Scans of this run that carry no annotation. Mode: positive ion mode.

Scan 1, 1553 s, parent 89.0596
strong (>30%): 89.0597
medium (5-30%): 58.0290 72.0444
weak (<5%): 72.0809

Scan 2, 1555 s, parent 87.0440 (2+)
strong (>30%): 70.0652 87.0441
medium (5-30%): 59.0494 59.0606

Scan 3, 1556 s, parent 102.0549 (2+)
strong (>30%): 56.0498 84.0444
medium (5-30%): 57.0702 58.0736 60.0447 60.0810 74.0600 102.0550

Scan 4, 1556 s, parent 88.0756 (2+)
strong (>30%): 88.0757
medium (5-30%): 70.0652
weak (<5%): 60.0447 71.0492 71.0686 72.9982

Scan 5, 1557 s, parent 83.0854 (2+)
strong (>30%): 55.0546
medium (5-30%): 56.0498 83.0855

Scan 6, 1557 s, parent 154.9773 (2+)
strong (>30%): 67.0544 131.9614 149.9720
medium (5-30%): 69.9611 81.0699 95.0855 109.0648 109.1012 154.9774 167.9825
weak (<5%): 55.0546

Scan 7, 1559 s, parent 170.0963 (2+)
strong (>30%): 170.0964
medium (5-30%): 92.0495 93.0573 111.0917

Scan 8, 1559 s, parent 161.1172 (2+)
strong (>30%): 87.0441 118.9676 119.0190 119.0856 119.9672 133.0648 133.1012
medium (5-30%): 55.0545 57.0701 59.0494 59.9304 79.0541 91.0541 91.6202 91.6227 105.0699 107.3609 117.0697 119.9709 137.0295 137.9583 143.0856 154.9646 155.9651
weak (<5%): 50.3285 54.9286 61.0288 71.0124 80.1157 81.0699 85.4610 126.0150 144.1022

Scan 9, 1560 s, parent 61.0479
strong (>30%): 61.0480
medium (5-30%): 61.0416

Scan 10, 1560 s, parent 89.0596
strong (>30%): 89.0597
medium (5-30%): 58.0290 72.0444
weak (<5%): 71.8756 87.0040

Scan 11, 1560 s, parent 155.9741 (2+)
strong (>30%): 70.9579 111.9844 132.9583 150.9688
medium (5-30%): 72.9371 88.9684 129.9950 155.9742 173.9848
weak (<5%): 90.9477

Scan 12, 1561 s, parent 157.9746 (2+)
strong (>30%): 116.9719 152.9692
medium (5-30%): 57.9351 93.9559 98.9753 131.9954 134.9586
weak (<5%): 75.9453 98.9612 170.9797

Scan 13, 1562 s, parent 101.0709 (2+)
strong (>30%): 55.0546 57.0702
medium (5-30%): 53.0026 56.0498 59.0494 59.0606 101.0709
weak (<5%): 60.0446

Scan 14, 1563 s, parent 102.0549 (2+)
strong (>30%): 56.0498
medium (5-30%): 57.0702 58.0735 60.0446 60.0810 74.0601 84.0444 102.0550

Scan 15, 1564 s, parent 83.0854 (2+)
strong (>30%): 55.0546
medium (5-30%): 56.0498 83.0855

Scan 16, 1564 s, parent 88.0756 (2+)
strong (>30%): 88.0757
medium (5-30%): 70.0652
weak (<5%): 56.0498 60.0446 71.0685 72.9981

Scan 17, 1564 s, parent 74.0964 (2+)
strong (>30%): 57.0338 74.0964
medium (5-30%): 56.0498

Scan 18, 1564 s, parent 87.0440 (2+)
strong (>30%): 70.0652 87.0440
medium (5-30%): 59.0494 59.0606

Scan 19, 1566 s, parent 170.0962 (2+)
strong (>30%): 170.0964
medium (5-30%): 92.0494 93.0573
weak (<5%): 111.0917

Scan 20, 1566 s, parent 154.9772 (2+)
strong (>30%): 131.9613 149.9719
medium (5-30%): 67.0543 69.9610 81.0699 95.0855 109.0648 109.1012 167.9826
weak (<5%): 55.0545 113.9507 154.9773

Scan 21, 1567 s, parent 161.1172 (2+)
strong (>30%): 87.0440 105.0698 118.9674 119.0190 119.0857 119.9672 133.0648
medium (5-30%): 57.0701 59.0494 60.9307 91.0543 91.6223 96.9952 101.0371 117.9752 119.9709 133.1012 137.9545 144.1020 154.9648 155.9647
weak (<5%): 54.9986 57.3816 57.8140 59.0607 69.7273 69.8070 79.8758 101.0083 116.1701 149.6185 172.4505

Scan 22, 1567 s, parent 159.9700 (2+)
strong (>30%): 118.9674 154.9646
medium (5-30%): 59.9305 95.9514 133.9908 136.9541 177.9807

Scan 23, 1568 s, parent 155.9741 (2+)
strong (>30%): 70.9579 111.9844 132.9582 150.9688
medium (5-30%): 72.9371 88.9684 90.9477 129.9950 155.9741 173.9848

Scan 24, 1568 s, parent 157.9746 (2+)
strong (>30%): 116.9718 152.9691
medium (5-30%): 57.9350 93.9559 98.9753 131.9953 134.9586
weak (<5%): 170.9796 175.9851

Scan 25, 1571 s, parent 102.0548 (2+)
strong (>30%): 56.0498 84.0444
medium (5-30%): 57.0702 58.0735 60.0446 60.0810 74.0600 102.0549

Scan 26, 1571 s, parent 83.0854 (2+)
strong (>30%): 55.0545
medium (5-30%): 56.0498 83.0855

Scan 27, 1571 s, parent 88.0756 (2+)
strong (>30%): 88.0756
medium (5-30%): 70.0652
weak (<5%): 60.0446 71.0491 71.0685 72.9980

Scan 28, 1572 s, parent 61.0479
strong (>30%): 61.0479
medium (5-30%): 61.0416

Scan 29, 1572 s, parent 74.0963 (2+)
strong (>30%): 57.0338 74.0964
medium (5-30%): 56.0498

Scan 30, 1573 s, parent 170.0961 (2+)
strong (>30%): 170.0964
medium (5-30%): 92.0494 93.0572
weak (<5%): 111.0916

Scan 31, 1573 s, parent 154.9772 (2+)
strong (>30%): 131.9613 149.9719
medium (5-30%): 67.0543 69.9610 81.0699 95.0855 109.0648 109.1012 167.9825
weak (<5%): 55.0545 137.0961

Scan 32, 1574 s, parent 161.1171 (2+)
strong (>30%): 87.0440 118.9675 119.0191 119.9671 133.0648
medium (5-30%): 57.0701 59.0494 105.0700 117.0701 119.0856 119.9709 133.1013 143.0858 154.9646 155.9648
weak (<5%): 55.0545 60.0446 68.0119 83.0604 111.5493 131.2771 139.7150 144.1021 146.0727 157.4090 166.1010

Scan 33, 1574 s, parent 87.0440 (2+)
strong (>30%): 70.0652 87.0441
medium (5-30%): 59.0494 59.0607 69.0337

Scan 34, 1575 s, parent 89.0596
strong (>30%): 89.0597
medium (5-30%): 58.0290 72.0444
weak (<5%): 68.9439 72.0808

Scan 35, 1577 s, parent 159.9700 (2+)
strong (>30%): 118.9674 154.9646
medium (5-30%): 59.9305 95.9513 133.9908 136.9541 177.9805
weak (<5%): 77.9407 100.9566 172.9751

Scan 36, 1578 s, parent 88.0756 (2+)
strong (>30%): 88.0757
medium (5-30%): 70.0652
weak (<5%): 56.0497 60.0446 71.0491 72.9981

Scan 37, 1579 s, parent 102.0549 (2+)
strong (>30%): 56.0498 84.0444
medium (5-30%): 57.0702 58.0735 60.0446 60.0810 74.0600 102.0550

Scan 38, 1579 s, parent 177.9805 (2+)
strong (>30%): 118.9674 133.9909 135.9702 153.9807 154.9647 177.9807
medium (5-30%): 59.9305 88.0216 136.9541 136.9781 159.9699 172.9754 195.9916
weak (<5%): 77.9409 95.9513

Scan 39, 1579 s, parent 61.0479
strong (>30%): 61.0480
medium (5-30%): 61.0417

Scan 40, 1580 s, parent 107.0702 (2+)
strong (>30%): 89.0597
medium (5-30%): 63.0442 79.0542 91.0541
weak (<5%): 105.0698

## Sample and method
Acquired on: Thermo Exactive Plus Orbitrap
Sample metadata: run type: blank; method: HILIC, positive mode
Study: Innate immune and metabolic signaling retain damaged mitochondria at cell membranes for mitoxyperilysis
